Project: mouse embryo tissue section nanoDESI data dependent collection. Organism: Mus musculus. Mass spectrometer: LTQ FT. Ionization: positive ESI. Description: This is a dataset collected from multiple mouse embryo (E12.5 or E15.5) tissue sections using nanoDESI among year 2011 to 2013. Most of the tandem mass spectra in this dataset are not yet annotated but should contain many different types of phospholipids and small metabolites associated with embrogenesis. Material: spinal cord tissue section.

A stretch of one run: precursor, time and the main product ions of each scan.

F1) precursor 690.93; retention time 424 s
high [33-100%] at m/z 413.27	630.30.
mid [8-33%] at m/z 301.22	631.41.

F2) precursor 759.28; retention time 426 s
high [33-100%] at m/z 698.87	699.49.
mid [8-33%] at m/z 575.43	700.47.
low [0-8%] at m/z 574.45.

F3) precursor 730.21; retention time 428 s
high [33-100%] at m/z 669.36	670.38.
mid [8-33%] at m/z 545.42	671.42.
low [0-8%] at m/z 546.37.

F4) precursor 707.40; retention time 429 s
high [33-100%] at m/z 647.31	648.48.
mid [8-33%] at m/z 236.27	302.32	322.39	370.81	429.23	441.39	484.83	505.44	518.38	576.28	625.92	629.53	649.62	672.13	672.73	673.48	674.35	675.58	677.56	705.63.

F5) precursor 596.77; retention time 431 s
high [33-100%] at m/z 317.22	318.22	535.30	537.53	552.87	563.36	564.82	577.37.
mid [8-33%] at m/z 269.35	323.03	339.31	347.14	383.47	394.35	437.36	455.65	466.31	510.21	538.82	551.18	554.39	578.26.

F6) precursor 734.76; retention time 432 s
high [33-100%] at m/z 301.26	455.29	456.36	463.71	478.31	617.61	674.49	691.05	708.95.
mid [8-33%] at m/z 387.20	413.33	419.51	481.48	505.75	537.81	561.44	587.62	673.59	675.61	676.66	701.39	716.90.

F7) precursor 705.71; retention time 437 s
high [33-100%] at m/z 645.19	646.30	647.25.
mid [8-33%] at m/z 386.96	477.58	521.48	523.12	614.47	672.46	673.33.
low [0-8%] at m/z 377.21	393.15	402.63	465.70	504.40	540.55	541.41	546.61	567.01	660.47	680.80	705.98.

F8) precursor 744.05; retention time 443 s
high [33-100%] at m/z 685.38.
mid [8-33%] at m/z 683.39	684.60.

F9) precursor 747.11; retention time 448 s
high [33-100%] at m/z 686.39	687.38.
mid [8-33%] at m/z 685.67	688.45	703.43	704.56.

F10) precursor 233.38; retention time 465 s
high [33-100%] at m/z 85.25	173.15.
mid [8-33%] at m/z 174.17.
low [0-8%] at m/z 118.20	144.26.

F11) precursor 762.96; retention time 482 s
high [33-100%] at m/z 621.60	719.31	720.53.
mid [8-33%] at m/z 415.19	437.48	441.32	480.38	506.15	622.49	688.68	702.55	703.51	704.27	731.54.
low [0-8%] at m/z 313.15	478.39	481.11	497.24	507.66	619.87	665.37	697.40.

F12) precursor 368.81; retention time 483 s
high [33-100%] at m/z 241.35.
mid [8-33%] at m/z 197.28	204.78	222.18	270.45	296.36	324.42	331.17	337.17	350.42.
low [0-8%] at m/z 152.96	198.31	226.12	227.42	239.34	242.69	254.19	276.40	294.32	295.37	309.33	332.77.

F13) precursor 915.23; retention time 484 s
high [33-100%] at m/z 772.58	773.53	782.46	783.59	798.18	826.45	827.52	828.54	829.53	832.52	856.53.
mid [8-33%] at m/z 756.32	784.69	798.89	801.36	802.57	804.53	831.61	833.56	840.41	841.61	846.27.

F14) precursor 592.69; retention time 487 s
high [33-100%] at m/z 309.29	310.53	311.63	391.45	409.35	447.43	475.68	491.30	502.55	503.29	532.57	533.39	545.57	547.44	549.36	560.61	561.64	573.74	582.62.
mid [8-33%] at m/z 457.09	495.02	534.44.

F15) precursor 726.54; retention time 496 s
high [33-100%] at m/z 667.47.
mid [8-33%] at m/z 543.47	544.54	665.74	666.50	668.56	693.26.
low [0-8%] at m/z 542.85	557.08	562.66	601.48	603.42	609.58	682.75	683.56	689.37.

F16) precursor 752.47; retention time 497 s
high [33-100%] at m/z 693.56.
mid [8-33%] at m/z 569.38	692.84	694.55.
low [0-8%] at m/z 593.48	677.47.

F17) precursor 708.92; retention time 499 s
high [33-100%] at m/z 429.28	430.31	649.22	676.50.
mid [8-33%] at m/z 301.32	466.11	539.08	552.51	584.25	588.39	610.61	637.42	647.50	648.22	650.30	666.40	673.38	675.46	677.51	689.26	690.25	693.34.

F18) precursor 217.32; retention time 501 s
high [33-100%] at m/z 84.26	85.31	128.26	130.28	142.34	199.43.
mid [8-33%] at m/z 127.20	129.24	135.16	141.43	156.84	159.02	198.68.
low [0-8%] at m/z 89.21	97.39	112.26	136.29	173.42.

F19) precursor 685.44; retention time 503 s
high [33-100%] at m/z 391.36	625.23	627.28.
mid [8-33%] at m/z 286.55	298.59	301.41	372.01	392.93	400.57	405.42	445.71	457.08	503.10	521.62	532.16	563.93	569.85	587.53	609.56	611.64	635.64	666.52.

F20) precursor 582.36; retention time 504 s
high [33-100%] at m/z 301.18	302.11	303.23	523.27.
mid [8-33%] at m/z 306.02	492.51	551.23	564.62.
low [0-8%] at m/z 278.45	363.02	411.22	422.52	437.43	483.23	519.46	524.33.

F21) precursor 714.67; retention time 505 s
high [33-100%] at m/z 654.68	655.38.
mid [8-33%] at m/z 435.36	525.29	547.65	575.25	632.60	653.39	656.48	672.40	683.10	696.66.
low [0-8%] at m/z 301.23	327.45	386.35	507.43	573.91	576.98	636.42	650.38	667.80	697.45.

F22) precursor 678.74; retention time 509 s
high [33-100%] at m/z 399.39	647.45.
mid [8-33%] at m/z 301.02	389.63	400.35	428.17	478.72	496.27	505.32	543.49	560.52	604.27	617.53	618.61	619.33	623.48	632.86	641.20	645.25	646.38	660.28	661.03.

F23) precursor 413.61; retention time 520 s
high [33-100%] at m/z 301.22.
mid [8-33%] at m/z 170.95	189.01	300.48	302.17	320.37	353.34	371.28	381.37.
low [0-8%] at m/z 273.13	296.21	321.44	331.05	331.96	338.26	342.24	354.35.

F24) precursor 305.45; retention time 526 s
high [33-100%] at m/z 212.31.
mid [8-33%] at m/z 91.27	213.32.
low [0-8%] at m/z 189.32	224.06.

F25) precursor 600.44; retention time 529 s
high [33-100%] at m/z 306.36	322.58	370.90	371.79	376.17	381.31	427.34	438.33	461.27	463.84	488.16	554.52	555.32	558.04	563.74	569.45	583.48.
mid [8-33%] at m/z 401.64	447.76	514.48	517.18	582.61.

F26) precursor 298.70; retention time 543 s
high [33-100%] at m/z 158.29	186.40	240.24.
mid [8-33%] at m/z 239.23.
low [0-8%] at m/z 159.23	184.38	187.32	200.29	211.20.

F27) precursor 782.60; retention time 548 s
high [33-100%] at m/z 723.42.
mid [8-33%] at m/z 599.49	600.57	722.71	724.42.

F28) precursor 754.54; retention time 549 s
high [33-100%] at m/z 571.42	695.44.
mid [8-33%] at m/z 694.83	696.44.
low [0-8%] at m/z 572.49.

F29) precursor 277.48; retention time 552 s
high [33-100%] at m/z 160.09	234.19.
mid [8-33%] at m/z 118.22	140.22	141.12	162.27	192.97	202.10	203.12	218.24	219.13	244.54	259.33	260.31.
low [0-8%] at m/z 144.13	182.21	188.80	189.45	203.87	231.33	245.30	261.41.

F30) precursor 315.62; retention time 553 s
high [33-100%] at m/z 184.20.
mid [8-33%] at m/z 140.22	204.14	255.38	283.28	297.09.
low [0-8%] at m/z 129.41	141.13	148.88	150.89	158.28	185.31	197.99	225.77	232.41	242.52	253.64	257.23	299.59.
